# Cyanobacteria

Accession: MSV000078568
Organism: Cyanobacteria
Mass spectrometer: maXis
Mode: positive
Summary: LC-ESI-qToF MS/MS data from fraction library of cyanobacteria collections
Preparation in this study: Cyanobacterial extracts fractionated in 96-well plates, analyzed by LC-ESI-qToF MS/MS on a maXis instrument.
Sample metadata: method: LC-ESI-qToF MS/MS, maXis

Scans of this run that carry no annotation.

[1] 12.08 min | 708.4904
{"ions": {"158.962": 5,"226.942": 4,"383.140": 7,"439.200": 33,"440.209": 10,"495.265": 100,"496.268": 44,"497.269": 6,"551.328": 57,"552.324": 39,"553.330": 4,"607.389": 20,"608.398": 13,"609.394": 5,"663.452": 76,"664.455": 38,"665.458": 5,"705.500": 5}}

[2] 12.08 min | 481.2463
{"ions": {"107.959": 65,"174.942": 61,"207.096": 56,"214.115": 55,"226.947": 65,"229.094": 61,"242.290": 100,"253.109": 70,"254.282": 67,"258.227": 76,"289.191": 80,"340.290": 67,"349.174": 62,"359.133": 56,"397.184": 77,"402.789": 71,"439.201": 68,"441.296": 86,"442.300": 64,"464.534": 56,"472.089": 59,"478.223": 61,"478.548": 86,"478.741": 56,"479.180": 91,"479.236": 95,"479.273": 62,"479.421": 58}}

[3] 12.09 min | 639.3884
{"ions": {"70.918": 61,"123.094": 37,"129.982": 47,"184.883": 39,"200.941": 38,"206.106": 50,"226.945": 63,"227.953": 36,"228.095": 56,"238.922": 36,"265.957": 47,"274.071": 36,"295.949": 39,"313.179": 36,"344.998": 44,"362.924": 52,"363.943": 100,"375.201": 51,"406.966": 44,"427.340": 40,"430.927": 42,"460.053": 37,"474.886": 36,"496.577": 39,"521.567": 46,"550.597": 36,"569.314": 70,"569.374": 59,"592.304": 45,"621.660": 34,"635.438": 36,"637.240": 43,"637.373": 32,"637.436": 35}}

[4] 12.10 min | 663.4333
{"ions": {"90.975": 7,"121.880": 9,"143.067": 7,"147.114": 7,"149.030": 6,"216.911": 6,"226.949": 29,"284.854": 9,"294.933": 7,"309.289": 7,"310.319": 7,"312.296": 6,"327.091": 10,"362.927": 13,"363.162": 6,"383.134": 20,"384.137": 9,"392.947": 6,"395.366": 6,"405.274": 6,"439.198": 49,"440.205": 24,"495.263": 100,"496.264": 25,"496.342": 6,"497.276": 13,"520.608": 6,"525.295": 6,"551.322": 17,"552.330": 9,"553.347": 7,"607.394": 29,"608.396": 11,"624.318": 9,"660.617": 7,"661.371": 11}}

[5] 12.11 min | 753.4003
{"ions": {"81.962": 6,"93.056": 10,"94.064": 8,"122.093": 5,"145.960": 6,"198.982": 6,"207.097": 5,"209.026": 5,"226.948": 20,"253.870": 5,"334.058": 5,"339.215": 6,"419.247": 5,"419.744": 6,"420.210": 5,"430.914": 6,"478.972": 5,"481.882": 6,"519.265": 5,"521.071": 6,"613.351": 5,"683.427": 7,"685.435": 100,"686.436": 49,"687.440": 16,"688.452": 7,"693.344": 6,"694.361": 6,"702.870": 7,"709.373": 34,"710.378": 18,"711.375": 24,"712.374": 12,"713.394": 6,"750.534": 6,"751.498": 8}}

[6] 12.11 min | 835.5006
{"ions": {"158.964": 18,"173.076": 100,"173.159": 5,"174.081": 14,"174.129": 5,"176.110": 4,"176.152": 4,"199.002": 5,"226.948": 36,"257.102": 4,"280.141": 5,"311.937": 5,"364.069": 4,"430.916": 14,"470.779": 4,"481.349": 4,"498.899": 6,"527.886": 4,"528.796": 4,"566.885": 14,"567.904": 5,"634.878": 7,"701.082": 4,"702.859": 11,"770.846": 7,"771.460": 7,"772.472": 4}}

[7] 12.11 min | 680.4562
{"ions": {"158.959": 4,"226.952": 9,"256.958": 4,"327.084": 4,"383.132": 11,"439.201": 26,"440.200": 12,"495.263": 78,"496.263": 30,"497.274": 5,"551.326": 31,"552.331": 9,"553.323": 7,"607.383": 13,"608.382": 6,"609.401": 4,"613.339": 6,"663.452": 100,"664.455": 54,"665.457": 13,"677.477": 6,"678.454": 5,"678.492": 4}}

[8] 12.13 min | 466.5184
{"ions": {"151.182": 41,"158.998": 100,"171.048": 35,"173.100": 35,"189.056": 38,"198.017": 32,"227.002": 59,"266.028": 61,"389.333": 40,"403.090": 42,"431.010": 37,"463.396": 66,"463.888": 58,"464.279": 27}}

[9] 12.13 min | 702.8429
{"ions": {"150.158": 7,"159.001": 52,"159.028": 7,"177.128": 8,"227.007": 61,"228.008": 10,"243.011": 7,"291.961": 7,"321.953": 8,"363.025": 25,"368.267": 7,"383.240": 10,"431.020": 62,"432.017": 9,"432.102": 7,"433.025": 13,"439.308": 22,"495.385": 100,"495.540": 7,"496.398": 7,"499.030": 16,"500.052": 8,"551.287": 9,"551.467": 35,"567.034": 31,"579.389": 7,"606.685": 7,"607.534": 28,"614.550": 6,"639.566": 9,"663.618": 73,"685.611": 8,"699.556": 9,"699.741": 14,"699.816": 7,"701.084": 8}}

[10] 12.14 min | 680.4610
{"ions": {"158.998": 5,"384.241": 4,"439.312": 24,"440.316": 12,"495.317": 4,"495.388": 72,"496.390": 33,"497.389": 8,"551.463": 39,"552.464": 18,"607.541": 16,"608.556": 12,"663.619": 100,"664.619": 53,"665.624": 18,"666.625": 4,"678.643": 5}}

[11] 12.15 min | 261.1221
{"ions": {"259.237": 82,"259.272": 100,"259.323": 84}}

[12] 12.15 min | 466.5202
{"ions": {"130.050": 100,"151.104": 48,"195.219": 34,"198.075": 40,"221.101": 41,"227.065": 90,"231.205": 42,"242.265": 33,"257.745": 47,"260.141": 43,"266.095": 46,"272.007": 44,"285.969": 46,"289.234": 35,"333.356": 52,"384.374": 34,"397.426": 51,"435.431": 50,"463.526": 41,"464.005": 35,"464.503": 47,"464.537": 84,"464.754": 76}}

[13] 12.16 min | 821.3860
{"ions": {"156.193": 9,"157.162": 10,"159.042": 8,"160.096": 9,"160.190": 11,"161.108": 11,"161.151": 8,"161.184": 12,"163.204": 12,"198.075": 11,"227.061": 49,"266.086": 11,"269.177": 9,"299.060": 9,"302.253": 8,"363.116": 9,"384.050": 8,"402.403": 9,"486.039": 10,"488.597": 10,"492.539": 12,"495.579": 13,"513.046": 8,"538.947": 9,"674.219": 9,"685.119": 8,"685.656": 9,"685.774": 100,"686.786": 66,"687.782": 12,"688.790": 9,"703.759": 9,"817.967": 9,"818.914": 13,"819.006": 12,"819.098": 9}}

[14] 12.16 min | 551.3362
{"ions": {"202.178": 40,"203.176": 40,"205.210": 54,"227.064": 63,"351.102": 42,"404.038": 44,"417.506": 44,"431.128": 35,"467.413": 44,"469.447": 42,"479.490": 42,"481.495": 100,"482.519": 34,"483.486": 48,"492.785": 54,"503.492": 96,"508.807": 41,"511.685": 46,"514.662": 48,"530.843": 46,"548.661": 48,"548.807": 47,"548.863": 47,"548.880": 32,"549.667": 38,"549.751": 79,"549.813": 32}}

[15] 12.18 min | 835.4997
{"ions": {"159.042": 15,"173.163": 100,"174.164": 10,"175.209": 7,"176.219": 6,"177.226": 8,"227.061": 43,"295.082": 5,"363.098": 6,"431.122": 6,"432.136": 9,"567.177": 17,"635.192": 5,"687.830": 5,"703.212": 15,"771.241": 9,"771.868": 4,"772.890": 5}}

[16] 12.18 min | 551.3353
{"ions": {"199.197": 17,"215.234": 19,"227.063": 29,"239.262": 16,"243.223": 20,"244.061": 15,"245.046": 16,"266.093": 31,"282.079": 16,"287.283": 16,"351.110": 19,"382.327": 16,"417.433": 16,"427.437": 16,"449.092": 23,"449.446": 18,"481.494": 100,"482.502": 17,"483.501": 19,"489.701": 18,"497.522": 15,"507.617": 16,"509.610": 18,"513.668": 18,"535.614": 18,"536.213": 22,"548.861": 32,"549.529": 18,"549.607": 22,"549.685": 29}}

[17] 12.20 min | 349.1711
{"ions": {"144.186": 39,"319.163": 28,"347.303": 32,"347.334": 100,"347.379": 35}}

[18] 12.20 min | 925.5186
{"ions": {"159.039": 47,"217.213": 21,"227.063": 100,"243.039": 25,"258.227": 20,"259.197": 36,"259.249": 22,"260.247": 21,"261.257": 81,"263.261": 23,"266.098": 45,"267.310": 20,"270.085": 23,"271.202": 23,"333.708": 23,"363.095": 35,"400.336": 27,"402.131": 20,"404.137": 25,"406.410": 20,"453.397": 20,"475.153": 21,"494.802": 66,"549.970": 20,"640.466": 24,"658.891": 21,"685.760": 23,"686.793": 34,"720.228": 29,"866.007": 23,"866.953": 27,"867.962": 21,"893.966": 34,"903.063": 20,"922.464": 44,"923.039": 25}}

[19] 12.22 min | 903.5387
{"ions": {"159.037": 9,"227.060": 48,"243.237": 13,"245.218": 16,"363.104": 20,"431.120": 28,"473.459": 7,"499.128": 6,"513.487": 7,"514.481": 7,"515.489": 8,"516.503": 7,"517.481": 9,"531.491": 10,"532.494": 10,"548.554": 6,"559.501": 7,"567.163": 11,"591.549": 23,"592.548": 10,"635.184": 9,"771.214": 22,"772.228": 8,"809.921": 7,"810.938": 9,"825.931": 49,"826.937": 25,"827.925": 14,"839.231": 7,"853.939": 20,"858.008": 7,"885.977": 100,"886.988": 56,"887.983": 34,"889.024": 10,"902.002": 7}}

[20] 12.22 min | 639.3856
{"ions": {"122.157": 58,"130.050": 85,"150.193": 51,"159.050": 81,"165.100": 65,"167.091": 48,"201.039": 68,"227.058": 54,"243.248": 52,"273.068": 45,"277.328": 67,"285.241": 54,"301.112": 58,"305.129": 61,"363.100": 81,"402.124": 55,"403.141": 48,"431.126": 49,"437.455": 49,"443.174": 49,"493.783": 51,"505.576": 52,"507.530": 52,"557.412": 51,"569.462": 50,"569.591": 88,"591.632": 51,"596.611": 50,"599.736": 55,"606.219": 55,"606.695": 48,"636.677": 86,"636.748": 64,"637.695": 74,"637.742": 100,"637.806": 74}}

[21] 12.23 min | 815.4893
{"ions": {"134.986": 20,"150.199": 100,"158.175": 15,"159.030": 15,"172.110": 15,"201.047": 15,"209.142": 18,"227.061": 36,"270.121": 16,"306.006": 17,"307.191": 15,"313.324": 16,"317.319": 17,"431.117": 16,"458.156": 16,"466.766": 17,"476.550": 16,"485.527": 15,"525.122": 21,"541.149": 19,"543.182": 16,"557.670": 15,"611.259": 22,"618.412": 16,"635.188": 15,"659.865": 18,"679.229": 15,"684.167": 17,"686.841": 15,"733.944": 16,"746.924": 16,"753.866": 16,"790.229": 16,"793.922": 17,"813.887": 24,"813.956": 25}}

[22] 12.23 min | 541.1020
{"ions": {"122.149": 37,"130.050": 69,"135.070": 37,"147.135": 35,"201.044": 41,"215.199": 40,"227.061": 80,"254.028": 36,"266.092": 100,"267.084": 34,"269.105": 36,"271.114": 38,"281.190": 42,"285.147": 37,"327.352": 43,"346.406": 43,"363.103": 34,"386.429": 32,"439.397": 35,"493.808": 57,"494.786": 54,"502.741": 40,"506.336": 55,"507.546": 56,"508.104": 37,"537.903": 73,"538.533": 34,"538.575": 42,"538.614": 39,"538.852": 69,"539.539": 33,"539.577": 66}}

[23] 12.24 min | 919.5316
{"ions": {"227.060": 54,"257.224": 21,"257.268": 13,"258.230": 16,"266.087": 30,"285.059": 12,"327.953": 11,"395.093": 15,"431.120": 25,"456.541": 13,"477.490": 18,"477.527": 12,"503.487": 28,"520.493": 15,"521.504": 12,"531.497": 20,"548.533": 13,"559.495": 14,"560.505": 15,"567.153": 14,"591.547": 100,"592.546": 39,"594.602": 15,"609.562": 17,"620.342": 12,"659.606": 16,"667.247": 13,"677.617": 36,"678.620": 43,"679.629": 19,"816.943": 12,"832.884": 16,"832.961": 18,"833.949": 12,"837.637": 12,"901.970": 30}}

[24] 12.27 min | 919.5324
{"ions": {"59.993": 11,"207.196": 10,"227.057": 31,"244.059": 12,"257.223": 21,"258.224": 14,"295.106": 13,"363.101": 17,"447.071": 11,"476.474": 18,"490.708": 17,"492.454": 17,"503.483": 28,"504.487": 14,"515.486": 16,"516.498": 20,"531.498": 33,"557.923": 10,"559.502": 17,"567.166": 16,"591.545": 100,"592.544": 48,"593.559": 21,"659.596": 29,"661.611": 18,"677.623": 74,"678.625": 44,"679.637": 14,"764.094": 10,"793.023": 10,"815.941": 22,"875.976": 27,"877.993": 17,"901.961": 11,"902.971": 15,"903.979": 19}}

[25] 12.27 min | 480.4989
{"ions": {"149.090": 60,"172.944": 65,"187.150": 71,"279.154": 56,"293.313": 44,"301.322": 49,"305.114": 47,"308.770": 48,"312.383": 52,"347.303": 57,"407.324": 56,"415.181": 47,"441.509": 100,"442.502": 38,"460.515": 46,"461.686": 49,"477.502": 41,"477.580": 57,"478.494": 66,"478.551": 49,"478.668": 46,"478.718": 51,"478.991": 78}}

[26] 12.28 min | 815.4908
{"ions": {"108.128": 50,"150.197": 80,"227.054": 85,"243.136": 45,"257.076": 61,"267.223": 53,"268.967": 51,"270.085": 52,"286.220": 51,"291.319": 56,"295.082": 51,"310.146": 58,"337.156": 59,"354.024": 48,"363.103": 100,"380.432": 51,"390.041": 44,"431.137": 59,"435.080": 49,"437.446": 49,"461.254": 52,"470.130": 55,"475.177": 44,"522.850": 64,"557.143": 60,"567.154": 48,"584.149": 57,"590.721": 47,"637.186": 50,"645.151": 52,"646.857": 56,"649.776": 44,"812.114": 47,"812.946": 52,"813.042": 73,"813.865": 70}}

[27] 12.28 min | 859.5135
{"ions": {"108.134": 41,"201.171": 38,"227.057": 100,"228.064": 78,"257.226": 42,"259.239": 48,"266.092": 41,"269.104": 42,"313.331": 36,"337.082": 40,"363.087": 38,"380.091": 41,"389.004": 55,"413.466": 44,"421.096": 44,"431.116": 58,"441.514": 40,"442.507": 41,"447.496": 41,"496.816": 41,"535.156": 46,"535.607": 50,"572.758": 40,"583.351": 38,"589.430": 44,"604.626": 46,"627.150": 40,"635.181": 37,"647.044": 45,"658.494": 38,"788.824": 44,"793.876": 36,"796.003": 41,"815.408": 43,"857.121": 58,"857.192": 65}}

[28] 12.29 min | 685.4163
{"ions": {"128.145": 5,"159.041": 10,"219.281": 6,"221.192": 5,"227.056": 6,"269.310": 6,"305.288": 5,"356.294": 6,"361.094": 5,"363.102": 5,"380.092": 5,"403.464": 6,"419.426": 6,"451.426": 5,"453.001": 5,"487.169": 5,"489.544": 5,"494.796": 8,"495.833": 5,"519.216": 5,"538.167": 5,"539.618": 5,"552.659": 5,"599.682": 5,"613.643": 6,"617.753": 5,"635.173": 5,"641.939": 5,"674.199": 5,"680.344": 6,"681.881": 5,"682.788": 6,"683.083": 5,"683.767": 100,"683.879": 5}}

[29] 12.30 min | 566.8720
{"ions": {"48.940": 11,"152.823": 9,"159.038": 73,"227.059": 97,"228.062": 11,"266.089": 20,"295.080": 28,"361.969": 15,"363.099": 100,"371.228": 9,"431.120": 68,"432.133": 10,"433.126": 19,"435.092": 11,"451.379": 11,"500.026": 11,"502.286": 10,"502.500": 13,"502.706": 10,"502.738": 19,"510.815": 15,"520.824": 10,"525.678": 9,"527.684": 10,"532.570": 11,"563.590": 14,"563.644": 9,"564.769": 14,"564.876": 29}}

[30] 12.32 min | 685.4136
{"ions": {"142.078": 8,"153.944": 6,"159.037": 6,"209.138": 6,"216.237": 6,"227.060": 18,"243.049": 7,"266.086": 6,"295.096": 6,"303.201": 6,"310.318": 7,"320.144": 9,"336.889": 6,"353.051": 6,"363.097": 7,"394.445": 6,"425.059": 7,"431.090": 6,"431.128": 6,"432.666": 7,"470.164": 13,"494.801": 10,"525.053": 6,"526.564": 7,"536.593": 6,"539.341": 6,"605.150": 7,"621.211": 7,"646.826": 7,"662.151": 9,"664.782": 8,"674.436": 6,"681.785": 7,"682.864": 8,"683.764": 100,"683.873": 8}}

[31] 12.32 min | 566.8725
{"ions": {"159.038": 28,"217.025": 9,"227.057": 68,"228.051": 7,"257.226": 7,"294.275": 6,"295.081": 35,"316.039": 9,"321.049": 7,"363.099": 100,"364.108": 7,"365.109": 8,"380.009": 9,"431.120": 42,"432.118": 6,"435.246": 6,"441.398": 7,"463.489": 8,"464.509": 7,"464.775": 7,"501.456": 8,"511.794": 7,"519.765": 6,"522.795": 7,"527.190": 6,"530.573": 7,"530.780": 7,"564.597": 6,"564.844": 7,"564.876": 10,"565.127": 6,"565.368": 7}}

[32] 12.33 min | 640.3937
{"ions": {"159.045": 51,"163.075": 49,"171.142": 53,"173.159": 50,"173.177": 57,"184.126": 62,"191.159": 54,"197.173": 38,"227.062": 67,"229.061": 51,"232.234": 38,"253.038": 70,"256.065": 50,"266.087": 100,"284.989": 48,"311.058": 40,"375.393": 41,"402.129": 49,"405.317": 52,"432.128": 39,"437.312": 46,"459.490": 48,"469.556": 49,"470.143": 43,"485.531": 46,"543.501": 49,"551.508": 50,"570.594": 45,"573.811": 45,"592.537": 48,"599.282": 53,"608.760": 47,"635.835": 45,"636.946": 43,"637.814": 46,"638.736": 42}}

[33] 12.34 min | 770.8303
{"ions": {"108.132": 7,"151.099": 6,"159.041": 14,"207.196": 7,"227.058": 100,"228.064": 14,"266.095": 9,"307.336": 7,"332.340": 7,"334.107": 6,"363.101": 31,"378.241": 6,"383.658": 7,"417.442": 8,"431.121": 21,"432.119": 6,"432.148": 9,"479.473": 6,"499.140": 33,"500.181": 7,"503.356": 7,"591.814": 7,"593.079": 6,"609.373": 8,"635.170": 18,"636.183": 7,"637.179": 13,"674.094": 7,"674.787": 6,"683.753": 6,"701.729": 8,"703.186": 15,"704.225": 6,"705.205": 6,"766.973": 12,"767.045": 8}}

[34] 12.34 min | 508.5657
{"ions": {"127.097": 23,"130.049": 28,"155.145": 24,"184.118": 28,"209.051": 33,"217.154": 27,"243.241": 27,"244.052": 34,"267.793": 39,"272.120": 24,"296.019": 24,"299.107": 27,"305.112": 27,"305.256": 25,"327.353": 27,"361.226": 25,"371.380": 27,"437.434": 47,"438.436": 25,"450.694": 24,"454.467": 31,"463.432": 30,"464.770": 31,"478.441": 25,"489.733": 35,"505.700": 23,"505.757": 25,"506.403": 48,"506.524": 24,"506.563": 42,"506.674": 25,"506.811": 100,"508.569": 73}}

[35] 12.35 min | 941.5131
{"ions": {"159.038": 16,"227.058": 71,"266.087": 17,"269.084": 13,"277.241": 13,"295.079": 15,"363.100": 23,"431.123": 12,"433.150": 13,"466.757": 100,"467.757": 17,"470.492": 11,"495.807": 13,"499.138": 36,"511.454": 11,"522.843": 15,"523.840": 14,"526.476": 17,"537.477": 12,"538.480": 14,"567.166": 11,"585.530": 25,"639.550": 12,"674.184": 14,"677.613": 12,"699.610": 50,"700.591": 20,"700.630": 30,"701.615": 12,"703.209": 14,"771.202": 13,"872.097": 11,"873.236": 12,"906.998": 13,"909.930": 14,"923.961": 21}}

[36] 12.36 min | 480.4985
{"ions": {"74.068": 47,"227.054": 47,"231.198": 50,"271.090": 47,"278.330": 60,"341.340": 51,"346.079": 46,"357.279": 47,"363.102": 50,"411.414": 61,"414.937": 47,"441.514": 100,"446.503": 45,"477.467": 56,"477.537": 61,"478.452": 46,"478.502": 57,"478.775": 54}}

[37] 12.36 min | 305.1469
{"ions": {"231.222": 32,"237.022": 27,"303.249": 100,"303.283": 99}}

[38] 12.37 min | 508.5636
{"ions": {"171.142": 65,"173.167": 56,"227.062": 72,"255.069": 48,"259.239": 45,"271.107": 53,"281.280": 55,"305.119": 66,"331.333": 59,"336.097": 46,"415.874": 47,"427.690": 49,"438.383": 72,"439.467": 53,"441.458": 49,"441.979": 54,"442.505": 48,"452.005": 46,"466.705": 55,"480.736": 51,"493.052": 49,"505.550": 46,"506.166": 47,"506.421": 55,"506.582": 88,"506.794": 100}}

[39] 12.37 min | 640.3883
{"ions": {"80.015": 28,"130.052": 23,"150.198": 24,"161.087": 25,"164.187": 32,"165.089": 24,"173.159": 24,"186.168": 26,"187.172": 33,"215.193": 24,"227.058": 100,"229.067": 26,"239.197": 24,"243.192": 26,"271.274": 28,"297.233": 23,"303.132": 24,"365.111": 25,"369.140": 23,"375.409": 26,"440.490": 24,"441.063": 24,"441.494": 24,"467.737": 25,"473.416": 25,"502.549": 28,"551.602": 27,"553.578": 25,"554.584": 24,"559.749": 24,"568.606": 24,"569.586": 78,"575.376": 33,"592.449": 25,"606.208": 25,"637.675": 26}}

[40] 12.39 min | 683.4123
{"ions": {"141.029": 43,"159.035": 75,"185.168": 46,"201.135": 42,"203.173": 43,"210.136": 44,"227.059": 68,"241.150": 41,"266.081": 42,"273.261": 52,"281.157": 37,"284.304": 42,"319.236": 42,"321.021": 47,"380.102": 41,"413.082": 43,"431.128": 43,"434.179": 38,"435.433": 39,"480.744": 38,"485.588": 44,"491.423": 39,"496.516": 43,"502.139": 52,"548.301": 41,"583.673": 51,"611.194": 51,"613.638": 50,"617.743": 54,"635.173": 45,"641.153": 39,"651.706": 46,"663.753": 41,"671.653": 38,"680.807": 41,"681.782": 100}}
